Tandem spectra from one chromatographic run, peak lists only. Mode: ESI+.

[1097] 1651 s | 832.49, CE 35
<mass_to_charge>362.32 532.39 533.17 631.50 703.37 717.71 718.72 738.81 768.75 772.47 795.64 796.37 797.64 802.50 811.92 813.67 814.48 815.32</mass_to_charge>
<int>149 210 121 152 129 291 111 116 115 129 201 230 151 360 107 961 1000 308</int>

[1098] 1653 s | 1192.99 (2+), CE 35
<mass_to_charge>718.54 902.64 1025.38 1065.92 1069.94 1144.45 1161.68 1166.07 1170.00 1173.40 1174.48 1175.59 1283.83 1349.15 1412.12 1446.71 1447.46 1533.80</mass_to_charge>
<int>205 185 192 194 211 208 195 248 420 597 1000 450 419 223 240 202 234 331</int>

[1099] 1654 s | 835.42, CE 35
<mass_to_charge>689.94 700.19 707.69 720.72 747.52 773.60 787.73 790.65 791.61 798.18 798.94 803.19 804.22 813.09 815.46 816.54 817.38 818.35</mass_to_charge>
<int>66 69 84 208 67 66 109 115 242 99 146 98 102 75 157 379 1000 221</int>

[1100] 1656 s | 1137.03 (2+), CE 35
<mass_to_charge>1008.37 1039.18 1083.19 1087.87 1092.58 1094.42 1096.29 1098.39 1100.17 1101.16 1101.84 1105.00 1106.14 1117.79 1118.90 1119.78 1361.40 1573.34</mass_to_charge>
<int>124 124 172 127 148 132 239 103 172 101 120 1000 282 393 470 353 150 115</int>

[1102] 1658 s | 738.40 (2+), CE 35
<mass_to_charge>248.21 358.23 376.24 489.32 534.99 588.45 608.32 716.44 721.11 830.49 958.59 970.53 987.48 1083.51 1086.58 1100.54 1215.69 1228.59</mass_to_charge>
<int>294 318 496 1000 307 550 291 292 540 835 604 400 581 319 657 701 393 731</int>

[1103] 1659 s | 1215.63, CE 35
<mass_to_charge>489.42 610.31 692.35 709.37 822.55 823.44 830.55 840.42 941.59 951.51 1051.51 1069.50 1086.58 1179.62 1180.62 1197.00 1197.62 1198.59</mass_to_charge>
<int>65 104 46 223 44 40 50 43 52 38 59 76 43 70 151 75 1000 147</int>

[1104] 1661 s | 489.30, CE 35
<mass_to_charge>212.13 225.12 230.13 242.08 248.25 325.22 326.13 343.20 358.32 359.29 376.21 401.05 436.26 453.24 454.34 470.46 471.30 472.31</mass_to_charge>
<int>85 66 242 148 809 55 119 305 50 43 47 68 113 93 329 82 1000 89</int>

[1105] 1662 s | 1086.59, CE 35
<mass_to_charge>482.15 489.42 581.09 694.28 830.69 922.74 923.52 940.38 1021.65 1050.86 1051.70 1052.67 1068.57 1069.58</mass_to_charge>
<int>14 13 46 27 11 12 18 12 14 28 54 25 302 1000</int>

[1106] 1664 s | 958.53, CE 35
<mass_to_charge>354.30 359.30 453.20 489.49 566.07 583.42 588.51 693.72 778.48 794.42 795.50 812.59 922.59 923.55 924.67 940.02 940.78 941.63</mass_to_charge>
<int>12 11 36 17 41 15 13 12 11 12 27 13 22 49 26 56 459 1000</int>

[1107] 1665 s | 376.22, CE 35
<mass_to_charge>175.14 212.16 230.06 280.92 340.21 341.29 358.19 359.26</mass_to_charge>
<int>27 11 13 13 74 11 1000 627</int>

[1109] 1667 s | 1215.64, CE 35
<mass_to_charge>489.23 610.41 692.47 709.37 727.40 822.35 823.52 840.67 941.50 951.67 1051.41 1052.48 1069.70 1086.55 1179.58 1180.58 1197.64 1198.81</mass_to_charge>
<int>63 80 39 178 29 41 50 33 31 30 30 34 59 32 83 133 1000 129</int>

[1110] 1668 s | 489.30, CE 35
<mass_to_charge>212.16 225.14 230.24 242.01 248.22 325.22 326.22 343.13 359.34 376.18 400.98 436.40 453.05 454.28 470.75 471.37 472.28 480.08</mass_to_charge>
<int>67 51 283 200 862 81 140 345 73 56 162 100 93 389 330 1000 132 57</int>

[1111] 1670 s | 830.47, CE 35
<mass_to_charge>325.03 342.28 358.27 359.28 376.16 454.65 455.38 489.42 588.35 648.66 667.46 684.54 715.75 794.06 795.49 811.78 812.59 813.60</mass_to_charge>
<int>71 328 61 91 121 60 115 246 143 64 98 71 72 68 169 360 449 1000</int>

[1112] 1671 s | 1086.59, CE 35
<mass_to_charge>482.39 489.40 581.24 694.45 830.57 922.31 923.46 940.26 1021.46 1022.45 1042.01 1050.15 1050.96 1051.66 1052.66 1067.74 1068.80 1069.64</mass_to_charge>
<int>19 14 59 28 25 12 23 16 19 13 15 18 17 81 21 39 489 1000</int>

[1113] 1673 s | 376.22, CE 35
<mass_to_charge>175.07 212.09 230.11 280.93 340.14 341.10 348.00 357.65 358.28 359.23</mass_to_charge>
<int>16 15 14 15 70 13 14 128 1000 806</int>

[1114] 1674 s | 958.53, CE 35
<mass_to_charge>453.26 489.36 565.38 566.31 588.38 693.43 716.48 794.65 795.53 812.49 830.18 843.56 922.74 923.63 924.72 939.72 940.48 941.50</mass_to_charge>
<int>36 22 11 22 13 12 13 16 17 17 10 18 37 42 21 15 333 1000</int>

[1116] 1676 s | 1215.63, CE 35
<mass_to_charge>489.40 610.38 692.44 709.33 822.33 823.48 830.47 840.49 951.58 968.27 1051.51 1069.12 1069.81 1086.64 1179.50 1180.58 1197.63 1198.79</mass_to_charge>
<int>60 83 32 152 43 36 39 38 34 41 42 53 35 37 79 139 1000 134</int>

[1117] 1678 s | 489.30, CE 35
<mass_to_charge>212.05 230.18 241.97 248.19 325.08 326.16 343.30 358.18 359.24 394.95 400.98 436.37 453.13 454.28 459.12 470.42 471.31 472.38</mass_to_charge>
<int>61 208 143 720 62 76 172 51 43 59 99 72 94 342 48 120 1000 106</int>

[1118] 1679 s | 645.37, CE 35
<mass_to_charge>470.32 471.31 530.86 567.37 583.36 584.49 601.17 609.11 610.43 611.33 614.08 615.07 622.66 623.62 624.87 627.38 628.41 635.42</mass_to_charge>
<int>19 22 25 63 30 20 47 71 56 27 16 18 43 34 19 1000 942 41</int>

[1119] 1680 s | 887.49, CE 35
<mass_to_charge>353.23 371.15 549.16 567.38 638.35 758.51 772.73 825.31 842.38 843.53 851.71 852.50 856.51 857.56 866.51 868.81 869.57 870.53</mass_to_charge>
<int>40 28 36 32 32 373 29 55 56 142 39 49 27 33 27 202 1000 130</int>

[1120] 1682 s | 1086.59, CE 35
<mass_to_charge>481.93 489.46 553.13 581.21 693.69 694.38 821.66 923.46 940.33 1021.70 1042.54 1050.34 1051.55 1052.49 1066.36 1067.99 1068.85 1069.76</mass_to_charge>
<int>16 16 11 65 12 24 11 25 19 25 13 41 71 28 12 73 492 1000</int>

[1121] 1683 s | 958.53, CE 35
<mass_to_charge>354.20 453.23 489.42 565.45 566.27 588.60 711.27 794.31 795.44 812.54 898.54 914.43 922.46 923.41 924.53 939.76 940.77 941.70</mass_to_charge>
<int>13 36 19 15 23 18 13 14 34 18 13 24 43 46 24 54 521 1000</int>

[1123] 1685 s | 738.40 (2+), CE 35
<mass_to_charge>376.23 489.31 535.07 588.48 608.33 646.26 716.51 719.56 720.37 721.13 830.55 958.61 970.48 987.46 1083.54 1086.59 1100.49 1228.57</mass_to_charge>
<int>477 1000 278 500 379 277 286 302 325 534 676 565 369 531 300 609 707 685</int>

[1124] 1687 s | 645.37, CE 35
<mass_to_charge>470.49 530.94 550.95 567.39 583.27 601.26 605.39 608.90 610.48 611.39 614.60 615.56 622.83 625.89 626.72 627.45 628.49 635.61</mass_to_charge>
<int>23 52 21 68 37 34 21 33 51 27 26 25 29 24 168 949 1000 39</int>

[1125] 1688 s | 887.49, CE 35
<mass_to_charge>353.18 371.22 517.54 549.28 758.62 773.18 827.61 841.15 842.65 843.59 850.98 851.71 852.46 857.59 868.85 869.63 870.60 872.15</mass_to_charge>
<int>47 31 31 33 310 42 35 46 91 150 47 56 52 64 285 1000 123 44</int>

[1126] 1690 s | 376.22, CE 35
<mass_to_charge>175.12 212.16 230.13 280.93 332.06 335.05 340.22 341.18 348.10 358.19 359.21 375.86</mass_to_charge>
<int>33 10 14 27 12 19 76 20 21 1000 625 18</int>

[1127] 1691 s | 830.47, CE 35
<mass_to_charge>342.21 359.26 376.34 455.28 489.37 583.36 588.36 684.39 715.79 716.58 794.50 795.46 796.53 799.40 810.89 811.65 812.49 813.50</mass_to_charge>
<int>342 156 94 182 318 102 201 135 131 93 149 156 151 110 91 378 768 1000</int>

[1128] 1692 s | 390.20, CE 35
<mass_to_charge>120.18 233.18 243.19 261.05 277.05 295.99 305.12 346.07 347.07 348.85 354.08 359.40 361.45 362.20 371.28 372.10 373.06 390.02</mass_to_charge>
<int>29 491 28 1000 60 29 27 42 38 46 66 31 37 111 157 441 111 27</int>

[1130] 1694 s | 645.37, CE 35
<mass_to_charge>471.47 530.89 567.37 584.62 601.26 608.88 609.82 610.55 611.55 613.93 615.17 622.49 623.18 625.27 626.71 627.46 628.39 635.59</mass_to_charge>
<int>30 61 76 38 63 51 29 46 30 36 28 34 66 32 203 1000 898 67</int>

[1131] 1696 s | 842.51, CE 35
<mass_to_charge>352.98 385.38 436.27 535.25 553.28 727.83 779.03 796.14 798.61 805.58 806.49 807.47 812.64 823.04 823.87 824.65 825.53 833.24</mass_to_charge>
<int>80 88 204 118 151 242 83 143 261 138 130 125 94 167 950 1000 164 80</int>

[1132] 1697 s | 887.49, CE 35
<mass_to_charge>371.24 549.41 567.29 758.51 772.96 790.93 825.58 826.75 842.59 843.59 851.05 851.93 852.83 857.53 868.13 868.96 869.62 870.45</mass_to_charge>
<int>47 48 42 267 75 39 49 43 90 121 85 40 64 52 53 257 1000 208</int>

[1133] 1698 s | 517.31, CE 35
<mass_to_charge>286.14 387.27 403.02 404.10 422.98 438.36 455.15 457.19 473.23 481.11 482.17 483.27 487.20 496.88 498.37 499.19 500.21 508.40</mass_to_charge>
<int>70 58 71 54 73 47 57 46 336 61 152 76 53 67 77 1000 371 80</int>

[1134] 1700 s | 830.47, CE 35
<mass_to_charge>342.23 358.18 359.25 455.24 489.40 583.40 588.47 666.45 684.29 715.43 786.59 793.62 794.38 795.51 810.32 811.46 812.41 813.61</mass_to_charge>
<int>232 110 108 107 264 112 199 101 133 111 100 126 179 165 144 258 907 1000</int>

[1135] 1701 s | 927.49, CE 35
<mass_to_charge>293.00 359.32 456.09 541.19 569.10 637.35 651.37 654.10 682.18 812.77 883.29 890.98 892.63 894.80 897.40 908.60 909.48 910.48</mass_to_charge>
<int>122 247 91 88 130 101 104 97 83 127 108 106 167 110 144 267 703 1000</int>

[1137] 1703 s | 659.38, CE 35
<mass_to_charge>410.10 544.91 564.92 581.41 597.50 598.53 614.94 615.58 620.81 622.62 623.48 624.45 629.07 640.67 641.49 642.49 649.48 650.62</mass_to_charge>
<int>27 62 29 48 39 21 21 36 21 48 38 53 29 158 974 1000 25 25</int>

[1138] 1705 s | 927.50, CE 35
<mass_to_charge>293.17 359.28 406.16 477.24 569.06 634.25 682.15 753.36 812.72 867.15 891.86 892.58 896.50 897.48 907.95 908.87 909.53 910.51</mass_to_charge>
<int>93 178 114 95 150 105 80 76 113 114 144 153 98 177 74 289 537 1000</int>

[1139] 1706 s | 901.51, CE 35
<mass_to_charge>353.22 425.16 535.25 553.15 634.15 652.27 772.47 786.88 825.47 839.38 841.33 857.67 864.84 865.54 866.50 882.84 883.57 884.55</mass_to_charge>
<int>62 29 57 59 56 79 332 44 33 60 29 121 33 83 29 182 1000 145</int>

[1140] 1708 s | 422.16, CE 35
<mass_to_charge>136.10 202.13 241.22 259.01 265.16 275.08 292.99 327.88 376.23 378.01 380.87 385.91 387.07 393.44 394.16 403.24 404.09 405.05</mass_to_charge>
<int>34 42 24 52 318 54 1000 34 55 37 27 32 31 45 88 129 365 94</int>

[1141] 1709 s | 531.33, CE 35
<mass_to_charge>175.13 314.26 416.91 436.99 469.30 485.04 487.32 494.73 495.52 496.42 497.47 509.08 510.91 512.56 513.33 514.38 521.62 522.33</mass_to_charge>
<int>54 134 107 60 53 50 331 78 47 45 44 48 76 234 1000 281 93 72</int>

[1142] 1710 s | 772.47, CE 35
<mass_to_charge>523.33 657.81 725.71 728.47 735.43 737.62 739.77 740.99 742.00 749.28 750.10 751.03 753.04 754.25 755.65 761.96 762.79 763.57</mass_to_charge>
<int>85 141 69 289 80 131 160 147 73 112 333 146 112 1000 201 76 136 96</int>

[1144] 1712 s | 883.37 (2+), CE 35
<mass_to_charge>580.37 637.38 708.47 723.05 757.43 765.42 766.57 864.35 865.41 912.44 983.46 999.53 1056.46 1111.51 1113.64 1170.52 1227.56 1284.64</mass_to_charge>
<int>291 921 283 256 215 1000 811 268 738 503 208 254 248 271 370 310 291 426</int>

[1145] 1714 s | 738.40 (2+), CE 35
<mass_to_charge>248.20 376.21 489.31 588.44 716.44 720.12 721.17 830.54 831.52 958.60 970.54 987.52 1086.65 1087.65 1100.49 1101.53 1228.57 1229.62</mass_to_charge>
<int>311 466 1000 492 328 376 955 663 312 481 356 389 610 457 521 334 466 417</int>

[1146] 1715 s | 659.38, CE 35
<mass_to_charge>544.83 564.84 581.23 597.33 612.87 615.46 622.92 623.67 624.40 625.49 629.13 636.89 640.09 640.89 641.55 642.54 649.71 650.43</mass_to_charge>
<int>72 43 74 58 52 56 66 39 93 35 37 47 56 320 1000 1000 45 36</int>

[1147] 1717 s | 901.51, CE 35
<mass_to_charge>535.28 553.51 652.44 772.54 787.03 825.50 826.63 839.63 841.86 857.53 864.80 865.47 866.50 870.58 871.69 882.72 883.59 884.59</mass_to_charge>
<int>73 46 68 257 43 76 48 45 49 126 52 85 47 48 40 286 1000 158</int>

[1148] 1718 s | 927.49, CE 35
<mass_to_charge>293.01 359.26 406.16 569.40 654.31 790.85 812.73 867.18 883.28 891.09 892.46 893.52 897.24 898.40 907.47 908.69 909.60 910.62</mass_to_charge>
<int>125 323 181 124 142 158 208 206 197 159 235 131 478 144 124 625 1000 780</int>

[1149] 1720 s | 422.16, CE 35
<mass_to_charge>258.96 264.64 265.27 275.06 293.02 327.98 328.93 350.63 376.00 378.13 380.72 393.36 394.20 402.20 403.39 404.09 404.99 421.90</mass_to_charge>
<int>47 44 288 53 1000 47 45 36 61 47 47 30 75 36 210 434 104 31</int>

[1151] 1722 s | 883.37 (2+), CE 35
<mass_to_charge>580.48 637.38 638.39 708.35 722.97 749.15 757.58 765.41 766.49 865.23 912.51 983.49 999.57 1056.55 1113.63 1170.57 1227.65 1284.67</mass_to_charge>
<int>217 886 214 330 267 214 391 1000 833 979 477 227 261 282 294 298 255 447</int>

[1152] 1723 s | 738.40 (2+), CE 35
<mass_to_charge>248.07 376.20 489.32 588.45 716.51 720.18 721.09 729.55 830.56 831.58 958.54 987.48 1086.65 1087.63 1100.52 1215.73 1228.55 1229.61</mass_to_charge>
<int>283 380 1000 363 337 273 901 310 627 258 442 461 311 371 354 267 352 295</int>

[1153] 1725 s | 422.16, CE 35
<mass_to_charge>136.16 259.21 265.05 275.28 292.97 308.22 327.82 362.85 376.13 377.98 379.14 385.89 393.51 394.17 403.23 404.06 405.05 421.94</mass_to_charge>
<int>31 41 347 49 1000 34 33 31 93 75 44 40 60 76 181 601 63 35</int>

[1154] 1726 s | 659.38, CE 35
<mass_to_charge>392.25 522.92 544.86 564.87 565.91 581.61 596.07 612.58 615.23 623.04 624.21 628.65 637.00 640.81 641.52 642.42 648.98 650.00</mass_to_charge>
<int>39 50 145 56 35 53 35 61 72 67 77 34 64 482 979 1000 53 51</int>

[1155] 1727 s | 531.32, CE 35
<mass_to_charge>314.21 416.79 436.87 437.82 469.18 486.38 487.39 489.81 494.79 495.99 500.44 509.26 510.93 512.70 513.44 514.32 521.46 522.45</mass_to_charge>
<int>104 113 119 79 68 68 250 72 203 68 104 76 82 609 1000 297 93 89</int>

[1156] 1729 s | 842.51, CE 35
<mass_to_charge>436.31 535.22 553.41 713.45 727.92 728.70 759.94 782.44 798.47 803.91 805.22 806.01 806.98 812.60 821.97 823.82 824.68 825.56</mass_to_charge>
<int>186 140 136 134 153 134 110 199 403 88 96 211 188 162 241 1000 955 213</int>

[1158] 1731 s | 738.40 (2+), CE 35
<mass_to_charge>248.13 359.37 376.20 489.26 588.45 709.47 716.53 721.03 830.41 958.57 970.32 987.52 1086.57 1087.58 1100.56 1101.49 1228.57 1229.64</mass_to_charge>
<int>284 231 373 755 422 243 328 1000 541 387 453 338 289 427 428 261 269 395</int>

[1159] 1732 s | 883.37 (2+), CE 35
<mass_to_charge>580.33 637.37 708.45 722.98 757.56 765.41 766.56 864.77 865.59 912.46 983.35 999.52 1056.48 1111.54 1113.58 1170.45 1227.65 1284.57</mass_to_charge>
<int>230 1000 257 381 357 993 765 220 833 563 229 292 256 282 299 362 260 526</int>

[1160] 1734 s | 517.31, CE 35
<mass_to_charge>286.23 402.62 422.95 423.96 443.15 472.32 473.32 481.06 482.18 483.44 486.94 489.24 497.02 498.16 498.86 499.53 500.40 507.58</mass_to_charge>
<int>96 204 154 85 80 123 383 195 265 76 107 70 106 165 1000 965 326 125</int>

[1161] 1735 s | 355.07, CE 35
<mass_to_charge>222.08 226.01 240.93 260.94 266.96 284.99 309.13 310.32 311.05 319.03 325.17 326.36 327.10 335.91 336.99 338.04 339.14 354.83</mass_to_charge>
<int>30 33 28 37 1000 110 24 26 41 30 45 46 33 72 512 79 33 48</int>

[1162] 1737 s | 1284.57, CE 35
<mass_to_charge>620.64 748.33 765.56 912.50 948.19 1113.72 1170.72 1196.50 1206.30 1224.72 1236.68 1248.29 1249.61 1254.45 1266.00 1266.70 1267.58 1268.86</mass_to_charge>
<int>61 68 84 95 66 62 185 66 88 82 99 201 352 76 312 1000 400 66</int>

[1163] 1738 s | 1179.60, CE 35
<mass_to_charge>422.11 509.82 549.37 731.45 758.58 869.52 887.55 1101.17 1109.02 1115.29 1119.31 1131.53 1135.65 1142.96 1146.26 1161.04 1161.71 1162.75</mass_to_charge>
<int>181 142 161 236 848 350 854 200 131 185 172 184 824 136 138 667 1000 494</int>

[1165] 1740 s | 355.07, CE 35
<mass_to_charge>222.09 225.03 226.16 240.14 266.99 284.30 285.06 309.16 310.45 311.28 325.16 326.16 327.12 336.27 337.06 338.12 339.22 354.80</mass_to_charge>
<int>42 26 35 31 1000 27 104 28 36 31 46 38 35 117 339 78 36 33</int>

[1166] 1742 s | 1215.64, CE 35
<mass_to_charge>489.20 610.26 664.45 709.48 710.40 830.51 840.39 951.51 958.66 1059.62 1060.63 1087.63 1172.80 1180.59 1181.70 1197.66 1198.60 1199.64</mass_to_charge>
<int>65 108 53 180 83 63 59 62 52 146 91 49 62 156 81 867 1000 159</int>

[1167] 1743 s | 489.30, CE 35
<mass_to_charge>230.11 248.14 326.16 343.09 359.16 374.97 394.89 400.97 436.40 444.99 452.53 453.16 454.18 459.18 468.97 470.58 471.33 472.25</mass_to_charge>
<int>133 356 61 177 77 87 142 306 79 100 76 146 225 80 65 536 1000 138</int>

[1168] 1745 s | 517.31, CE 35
<mass_to_charge>402.35 403.12 422.99 423.86 438.25 443.00 455.00 458.98 473.24 474.35 480.62 481.48 482.29 496.74 498.54 499.35 500.46 507.83</mass_to_charge>
<int>66 70 134 75 89 69 86 67 256 65 106 113 97 89 526 1000 336 107</int>

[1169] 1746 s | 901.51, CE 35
<mass_to_charge>535.31 553.32 652.48 772.66 786.88 808.20 825.13 837.70 847.56 856.96 857.81 864.99 871.43 880.73 882.07 882.83 883.55 884.53</mass_to_charge>
<int>74 81 82 363 166 64 80 67 71 80 116 164 98 73 62 291 1000 62</int>

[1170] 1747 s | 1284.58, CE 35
<mass_to_charge>612.31 687.43 948.59 999.35 1056.56 1170.47 1196.45 1203.77 1224.39 1236.64 1239.32 1242.30 1248.67 1249.66 1254.76 1262.96 1266.64 1267.53</mass_to_charge>
<int>64 68 106 68 86 183 65 95 85 206 160 83 348 347 115 86 1000 621</int>

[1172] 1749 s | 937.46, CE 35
<mass_to_charge>365.32 555.25 595.46 657.21 666.98 694.52 702.24 756.44 774.39 791.43 823.87 893.45 901.52 902.68 913.65 919.05 919.91 920.54</mass_to_charge>
<int>186 122 276 191 110 417 141 183 268 128 110 128 106 119 117 923 336 1000</int>

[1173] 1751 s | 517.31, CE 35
<mass_to_charge>286.13 402.25 403.02 422.96 423.98 464.20 470.99 473.26 474.25 481.10 482.12 483.25 487.12 489.61 497.04 498.64 499.35 500.30</mass_to_charge>
<int>82 88 110 114 62 58 81 292 63 110 78 80 59 59 65 562 1000 247</int>

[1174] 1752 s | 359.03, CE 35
<mass_to_charge>129.04 147.12 212.14 230.14 253.01 269.81 270.99 274.25 313.15 315.10 323.17 324.22 330.26 331.23 340.34 341.09 342.16 359.05</mass_to_charge>
<int>46 76 79 61 79 85 48 55 46 93 49 71 60 50 534 1000 127 53</int>

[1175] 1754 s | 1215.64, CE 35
<mass_to_charge>489.29 610.51 709.52 830.42 934.25 941.71 951.45 968.60 1051.44 1059.62 1060.67 1087.74 1179.42 1180.70 1196.90 1197.74 1198.71 1199.68</mass_to_charge>
<int>75 107 181 68 65 66 67 66 111 75 63 64 81 206 69 789 1000 157</int>

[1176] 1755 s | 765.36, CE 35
<mass_to_charge>429.23 650.86 701.43 705.13 718.71 720.34 729.14 730.39 734.03 735.27 736.00 742.82 743.56 744.81 745.63 746.79 747.61 748.42</mass_to_charge>
<int>135 301 95 134 143 144 282 375 127 282 102 218 371 107 99 1000 863 410</int>

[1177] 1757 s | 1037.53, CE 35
<mass_to_charge>494.25 646.40 686.46 774.87 854.76 872.54 890.42 922.81 975.70 976.72 991.61 995.41 1001.29 1006.05 1018.51 1019.49 1020.52 1027.99</mass_to_charge>
<int>104 1000 94 95 96 128 146 151 96 91 102 95 188 83 426 798 228 81</int>

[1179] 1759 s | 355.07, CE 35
<mass_to_charge>226.02 260.99 266.95 284.29 285.05 308.31 309.26 310.19 311.11 318.88 325.08 326.19 327.05 336.17 336.97 338.04 339.05 354.93</mass_to_charge>
<int>28 36 1000 25 104 28 22 20 36 36 46 37 40 72 432 94 38 32</int>

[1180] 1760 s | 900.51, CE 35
<mass_to_charge>361.28 639.46 772.13 772.85 786.62 839.64 840.60 854.71 855.76 856.68 857.65 864.76 865.71 866.76 868.24 882.58 883.54 884.66</mass_to_charge>
<int>94 73 53 84 74 69 67 56 56 159 106 98 89 79 60 646 1000 65</int>

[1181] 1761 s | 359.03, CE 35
<mass_to_charge>129.00 147.18 175.18 212.17 253.03 265.00 269.04 269.99 274.16 313.14 315.06 324.13 327.25 330.24 339.05 340.23 341.02 342.12</mass_to_charge>
<int>57 67 37 60 67 51 56 60 59 46 89 51 45 60 47 269 1000 90</int>

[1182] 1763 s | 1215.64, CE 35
<mass_to_charge>489.40 610.44 611.28 692.60 709.30 710.34 806.29 822.45 941.73 951.46 1059.45 1069.25 1179.72 1180.65 1181.60 1197.67 1198.60 1199.64</mass_to_charge>
<int>87 65 71 77 166 105 54 64 94 62 97 56 63 102 94 760 1000 79</int>

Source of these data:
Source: Homo sapiens
Acquired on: Thermo LTQ XL
Study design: In-gel proteomic characterization of pooled exercise-induced sweat to deepen coverage of the sweat protein content. Pooled sweat was separated on two SDS-PAGE gels with different loading (peptide-based vs protein-based), and gel slices were analysed.
Preparation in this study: Sweat pooled, frozen, lyophilized; SDS-PAGE in 2 gels (175 ug peptides or 2 ug protein), slices excised, in-gel digested, reversed-phase nanoLC-MS/MS (Easy-Spray PepMap) on LTQ XL.
Method: gel loaded with 175ug_Peptide
Fraction: gel slice 11
Treatment: exercise on treadmill
Material: sweat
Title: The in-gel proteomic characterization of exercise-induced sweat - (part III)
